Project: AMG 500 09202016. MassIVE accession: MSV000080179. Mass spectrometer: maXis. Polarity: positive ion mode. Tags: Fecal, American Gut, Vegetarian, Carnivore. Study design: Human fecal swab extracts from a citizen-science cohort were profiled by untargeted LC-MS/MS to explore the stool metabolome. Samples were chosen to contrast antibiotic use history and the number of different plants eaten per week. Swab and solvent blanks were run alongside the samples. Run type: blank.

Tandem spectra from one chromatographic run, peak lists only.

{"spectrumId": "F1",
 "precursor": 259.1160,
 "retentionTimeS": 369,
 "mz": [121.0894,257.0473,257.2523,259.1172],
 "relInt": [192,54,112,1000]}

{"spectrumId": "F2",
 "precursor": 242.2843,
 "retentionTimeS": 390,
 "mz": [155.0822,242.2856],
 "relInt": [78,1000]}

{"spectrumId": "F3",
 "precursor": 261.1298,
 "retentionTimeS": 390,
 "mz": [105.0686,129.0536,149.1356,214.1240,217.1045,259.1102,261.1313],
 "relInt": [135,150,109,98,105,162,1000]}

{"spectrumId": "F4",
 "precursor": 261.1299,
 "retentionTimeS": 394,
 "mz": [259.1243,261.1277],
 "relInt": [158,1000]}

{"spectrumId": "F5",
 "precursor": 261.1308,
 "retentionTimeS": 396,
 "mz": [90.0667,159.0406,259.1101,261.1275],
 "relInt": [120,51,327,1000]}

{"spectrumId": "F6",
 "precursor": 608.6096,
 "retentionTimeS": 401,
 "mz": [81.0705,139.0762,244.8731,268.2674,282.2784,283.2808,294.3110,296.2948,297.3010,310.3078,352.2742,353.3530,367.3651,591.6405,608.6083],
 "relInt": [24,25,23,26,427,68,22,696,73,42,23,25,66,33,1000]}

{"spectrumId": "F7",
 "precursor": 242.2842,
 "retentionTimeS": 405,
 "mz": [85.0992,242.2863],
 "relInt": [157,1000]}

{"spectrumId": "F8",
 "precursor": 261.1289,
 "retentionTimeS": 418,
 "mz": [259.3427,261.1292],
 "relInt": [86,1000]}

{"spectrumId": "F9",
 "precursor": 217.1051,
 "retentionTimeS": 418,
 "mz": [130.0586,198.1881,210.9146,217.1019],
 "relInt": [103,56,56,1000]}

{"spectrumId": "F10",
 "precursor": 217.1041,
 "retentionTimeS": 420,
 "mz": [174.1866,198.1910,215.0765,217.1044],
 "relInt": [181,88,158,1000]}

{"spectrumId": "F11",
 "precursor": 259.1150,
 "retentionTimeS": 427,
 "mz": [198.1189,253.8879,259.1149],
 "relInt": [83,73,1000]}

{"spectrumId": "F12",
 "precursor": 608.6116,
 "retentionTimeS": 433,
 "mz": [239.2396,282.2811,283.2860,296.2946,297.2994,310.3113,311.3076,367.3691,384.3920,591.5870,592.5477,608.6099],
 "relInt": [24,314,50,497,93,69,15,26,16,39,15,1000]}

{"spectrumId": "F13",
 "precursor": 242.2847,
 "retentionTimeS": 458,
 "mz": [95.0869,187.9621,242.2810],
 "relInt": [178,54,1000]}

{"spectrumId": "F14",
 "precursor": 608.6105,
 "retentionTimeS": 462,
 "mz": [98.9833,109.1036,112.1113,240.9214,268.3002,282.2774,283.2780,284.2919,287.3183,292.2701,296.2958,297.2994,298.3007,310.3128,311.3219,340.3514,353.3573,354.3599,512.5487,588.6099,593.5135,605.5425,606.6143,608.6074],
 "relInt": [44,14,13,13,29,245,43,17,16,14,393,29,25,43,15,20,23,15,18,12,20,20,13,1000]}

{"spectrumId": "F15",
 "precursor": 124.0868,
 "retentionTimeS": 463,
 "mz": [124.0416,124.0869],
 "relInt": [169,1000]}

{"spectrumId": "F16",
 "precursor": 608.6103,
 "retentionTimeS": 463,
 "mz": [84.0820,98.9832,109.1013,119.0889,155.0110,188.1113,208.2113,237.1634,242.2705,266.2860,267.2832,268.3018,282.2793,283.2798,284.8214,296.2389,296.2953,297.2947,298.3089,310.3170,311.2779,312.3048,339.3106,340.3540,341.3662,343.3070,352.3681,367.3759,369.3119,370.3015,370.3238,384.3879,590.6163,604.0976,606.6279,608.6099],
 "relInt": [14,33,20,20,25,14,18,16,17,26,16,92,415,66,26,21,458,70,15,26,14,14,15,27,21,16,21,25,23,14,15,19,19,15,38,1000]}

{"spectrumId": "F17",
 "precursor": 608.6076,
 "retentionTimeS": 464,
 "mz": [83.0829,84.0831,85.1036,87.0469,89.0694,95.0837,98.9827,115.0858,138.1361,139.1464,194.1158,224.0920,259.1633,267.2858,268.3025,282.2800,283.2841,296.2941,297.2982,310.3183,313.2707,351.2921,353.3546,367.3643,370.3911,384.3938,406.2208,417.2252,588.6040,590.6216,591.5860,605.4026,605.5180,606.3917,606.6211,608.6069],
 "relInt": [13,18,17,15,16,13,27,36,30,13,15,13,14,16,71,261,60,346,92,34,14,15,24,25,15,20,14,17,19,21,30,17,15,19,41,1000]}

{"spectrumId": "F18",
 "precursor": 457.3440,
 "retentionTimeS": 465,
 "mz": [78.0048,127.0380,169.0332,173.0392,187.0408,195.2039,201.1693,217.0151,234.9850,270.3113,289.1544,413.4122,436.4206,437.4211,454.3526,455.3339,457.3411],
 "relInt": [58,40,29,51,47,21,34,41,54,38,30,33,43,51,90,59,1000]}

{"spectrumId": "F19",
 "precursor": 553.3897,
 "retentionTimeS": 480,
 "mz": [91.0542,98.9861,107.0865,116.0583,143.0830,159.1155,177.1133,194.1108,195.1125,198.9068,201.1683,203.0976,263.2007,264.2070,273.1887,281.2231,284.2995,301.2897,312.1740,313.1804,314.1780,327.2069,465.3431,529.7321,534.4264,538.5158,550.5273,550.6299,551.4366,551.5070,551.5714,551.6277,553.3903],
 "relInt": [23,13,16,22,17,13,17,15,17,15,13,19,71,22,15,12,15,17,16,390,75,16,19,12,14,15,13,157,27,33,16,68,1000]}

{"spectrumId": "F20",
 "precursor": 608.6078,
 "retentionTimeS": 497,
 "mz": [84.0825,97.1029,98.9845,99.9906,100.9875,101.0940,116.9943,117.0919,237.2253,238.2552,240.2715,253.2689,267.1702,268.2988,269.3023,282.2792,283.2823,284.2868,286.3117,296.2946,297.3006,310.3134,320.3101,341.3581,353.3438,354.3454,365.3166,367.3599,384.3948,588.6085,590.6065,591.6171,592.5178,605.3812,606.6129,608.6097],
 "relInt": [47,43,359,21,23,25,41,20,27,29,25,23,63,134,58,452,88,41,29,495,76,82,24,39,30,22,29,33,36,30,64,49,21,28,38,1000]}

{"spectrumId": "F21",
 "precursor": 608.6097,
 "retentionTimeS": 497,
 "mz": [98.9840,100.9841,116.9942,238.2470,254.2808,266.2825,268.1747,268.2993,281.2986,282.2793,283.2849,286.3144,296.2946,297.3000,299.0702,308.3056,310.3111,311.3264,313.3194,324.0208,340.3156,340.3581,341.3627,343.1205,354.3303,366.3125,449.3159,589.6039,590.6266,604.9930,605.3849,605.4341,605.5184,606.5485,606.6192,608.6088],
 "relInt": [221,26,28,19,33,40,30,119,19,321,90,25,479,44,20,28,48,20,25,20,19,33,43,19,25,19,20,30,62,20,31,28,29,36,60,1000]}

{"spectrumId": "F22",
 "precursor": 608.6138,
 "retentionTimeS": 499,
 "mz": [85.1014,95.0850,98.9839,100.9870,116.9905,135.1148,235.1472,240.2705,252.2638,268.2980,269.2994,282.2812,282.3230,283.2825,296.2017,296.2954,297.2934,308.3009,310.3102,311.2932,311.3172,325.3224,326.3154,340.3561,341.3619,352.3699,367.3718,368.3729,370.3817,433.2671,490.7589,588.6202,590.6216,591.6348,606.6454,608.6095],
 "relInt": [29,18,281,109,23,19,20,50,17,123,44,541,19,120,21,442,48,19,39,32,27,34,36,53,29,26,24,37,47,17,19,25,68,23,19,1000]}

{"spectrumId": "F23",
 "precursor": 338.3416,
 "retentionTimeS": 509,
 "mz": [86.0645,100.0772,123.1164,125.0580,137.1303,142.1245,149.1322,153.1245,164.1029,169.1538,199.1873,220.1519,223.2419,254.2454,303.2912,304.3048,321.3164,322.3205,336.2192,336.2857,338.3383],
 "relInt": [164,77,80,83,89,146,107,110,65,86,86,92,214,77,68,74,125,60,95,62,1000]}

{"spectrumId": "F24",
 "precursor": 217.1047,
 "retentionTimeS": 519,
 "mz": [161.1054,215.0920,217.1043],
 "relInt": [84,112,1000]}

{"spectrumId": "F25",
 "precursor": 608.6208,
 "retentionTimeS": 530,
 "mz": [75.0930,83.0833,105.9467,107.0850,111.1199,125.1338,155.1425,240.2711,241.2699,254.2862,258.2820,268.2998,269.3070,270.2936,282.2779,283.2816,286.3098,291.6969,296.1986,296.2938,297.2944,311.2972,337.3372,340.3573,354.3698,366.3812,370.3825,548.4724,572.3293,580.0367,588.5999,590.6254,591.6293,605.5820,606.6200,608.6127],
 "relInt": [28,41,34,48,31,59,28,139,43,92,68,660,55,32,228,49,178,42,26,361,107,51,31,125,44,37,53,30,27,32,30,179,142,34,29,1000]}

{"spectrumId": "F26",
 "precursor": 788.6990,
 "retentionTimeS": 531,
 "mz": [81.0667,85.0413,87.0445,99.0758,117.0896,137.1073,175.1323,176.1453,186.1264,195.1539,233.1913,255.1564,256.1659,273.1822,283.2632,284.2695,291.2195,309.2803,310.2824,311.2353,311.2952,312.2970,324.2815,353.3146,359.2654,372.9909,446.1186,463.3967,530.5334,548.5589,563.3823,605.5432,687.8058,713.2337,786.6720,788.7010],
 "relInt": [20,28,44,21,107,26,61,35,29,53,46,34,32,29,182,23,19,146,65,23,540,82,24,29,25,23,30,32,21,30,26,19,30,20,74,1000]}

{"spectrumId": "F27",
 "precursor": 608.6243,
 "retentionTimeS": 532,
 "mz": [81.0696,98.9857,99.0817,116.0872,123.1182,130.1282,194.1210,203.1751,236.2352,239.2335,240.2675,241.2807,254.2864,268.3002,269.3051,282.2778,283.2840,284.2851,286.3170,296.2960,297.2975,298.2980,311.2889,340.3568,341.3623,353.3510,368.3781,370.3800,384.3987,590.5846,590.6238,591.6193,592.6403,605.3753,605.5924,606.6099],
 "relInt": [52,52,48,55,93,60,63,54,125,51,258,102,197,1000,99,377,83,51,161,727,153,48,66,266,72,97,81,122,76,111,259,356,103,82,82,63]}

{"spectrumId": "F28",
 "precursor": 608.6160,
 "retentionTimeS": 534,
 "mz": [99.0849,113.1150,236.2358,240.2747,254.2849,264.2706,265.2709,267.1738,268.3003,269.0324,269.3000,270.3128,281.2601,282.2800,282.3307,283.2596,283.2817,286.3111,295.3137,296.2948,297.2990,310.3091,311.3206,323.3105,340.3577,351.2881,353.3483,354.3746,368.3911,371.1183,401.3298,590.6184,591.5944,591.6335,592.6350,608.6203],
 "relInt": [39,38,144,150,164,52,33,30,774,30,105,43,33,452,34,46,42,90,32,352,124,45,72,34,167,46,33,79,68,35,32,154,40,72,34,1000]}

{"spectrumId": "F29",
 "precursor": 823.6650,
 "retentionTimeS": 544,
 "mz": [87.1034,101.0963,117.0901,148.9695,151.1496,221.0629,259.9507,295.1028,298.2808,306.1318,311.2942,369.3165,395.6933,413.9390,500.2241,502.3115,554.4144,555.3388,676.5053,753.7078,803.4780,809.6317,812.3707,812.6116,819.7099,821.5203,821.6878,822.0076,823.6636],
 "relInt": [13,7,20,9,6,6,8,6,15,6,40,6,7,6,8,6,6,10,10,6,7,6,10,7,17,7,110,17,1000]}

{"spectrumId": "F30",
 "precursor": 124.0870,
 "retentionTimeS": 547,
 "mz": [123.0897,124.0356,124.0871],
 "relInt": [144,127,1000]}

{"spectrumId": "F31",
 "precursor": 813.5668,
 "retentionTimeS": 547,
 "mz": [117.0909,175.1341,297.2785,311.2954,389.1777,403.1991,404.2010,405.2100,406.2128,419.2260,420.2286,433.1982,433.2391,434.2017,434.2489,435.2515,436.2584,447.2143,447.2543,448.2253,461.2337,462.2390,463.2808,506.2270,507.2746,519.2461,534.2628,535.2712,536.2054,536.2747,537.2717,809.6481,810.6687,811.6391,813.5692],
 "relInt": [78,23,48,100,35,35,43,66,27,68,38,26,94,24,70,113,27,140,29,50,91,56,20,46,96,27,193,592,18,273,42,59,29,19,1000]}

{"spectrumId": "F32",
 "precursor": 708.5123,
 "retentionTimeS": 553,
 "mz": [147.1175,251.0481,307.1093,327.0779,328.0820,383.1409,384.1439,439.2036,440.2091,495.2669,496.2692,497.2691,551.3259,552.3321,607.3923,608.3964,663.4540,664.4572,665.4638,708.5122],
 "relInt": [37,152,32,296,36,269,55,421,122,851,220,42,240,59,203,61,1000,517,57,161]}

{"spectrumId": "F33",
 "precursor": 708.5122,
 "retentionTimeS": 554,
 "mz": [251.0491,327.0785,328.0805,383.1421,384.1402,439.2026,440.2042,495.2657,496.2691,497.2795,551.3278,552.3304,607.3890,608.3966,663.3784,663.4545,664.4586,665.4659,708.5120],
 "relInt": [80,256,48,133,41,327,89,637,179,44,182,61,218,87,35,1000,435,97,105]}

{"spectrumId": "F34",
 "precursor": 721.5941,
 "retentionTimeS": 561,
 "mz": [232.2152,279.1726,283.2581,284.2589,309.2825,311.2959,312.2929,316.2917,358.3669,423.3575,424.4537,495.2602,665.4637,704.7382,719.5985,721.5959],
 "relInt": [6,5,5,13,7,17,7,6,7,7,6,5,6,8,8,1000]}

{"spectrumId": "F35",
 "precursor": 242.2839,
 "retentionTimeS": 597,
 "mz": [197.2136,242.2847],
 "relInt": [126,1000]}

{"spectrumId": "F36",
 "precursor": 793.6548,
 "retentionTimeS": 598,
 "mz": [311.2935,312.2980,793.6548],
 "relInt": [20,20,1000]}

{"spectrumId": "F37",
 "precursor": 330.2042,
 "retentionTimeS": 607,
 "mz": [124.0856,129.0674,147.0793,148.0849,165.1152,166.0956,174.1036,189.1180,207.0815,207.1231,208.1228,209.8064,211.8787,225.1362,231.1462,236.8888,272.1541,289.1533,303.9259,309.8982,328.2137],
 "relInt": [373,58,62,89,397,96,49,115,104,1000,139,41,64,72,66,36,60,40,43,45,38]}

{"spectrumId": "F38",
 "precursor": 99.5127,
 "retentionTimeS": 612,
 "mz": [74.9399,78.9977,84.9468,87.0056,88.0059,89.0033,89.9510,97.0105],
 "relInt": [74,40,64,171,344,74,79,1000]}

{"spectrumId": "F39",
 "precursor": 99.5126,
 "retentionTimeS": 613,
 "mz": [76.9537,83.9971,87.0051,88.0044,89.0059,90.9471,92.9470,96.0092,97.0101],
 "relInt": [47,63,140,224,61,61,53,437,1000]}

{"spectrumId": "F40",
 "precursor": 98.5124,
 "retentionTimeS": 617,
 "mz": [74.9747,87.0038,88.9540,90.8737,90.9458,93.0106,96.0097,96.9635,97.0103],
 "relInt": [53,389,95,85,53,103,1000,61,323]}
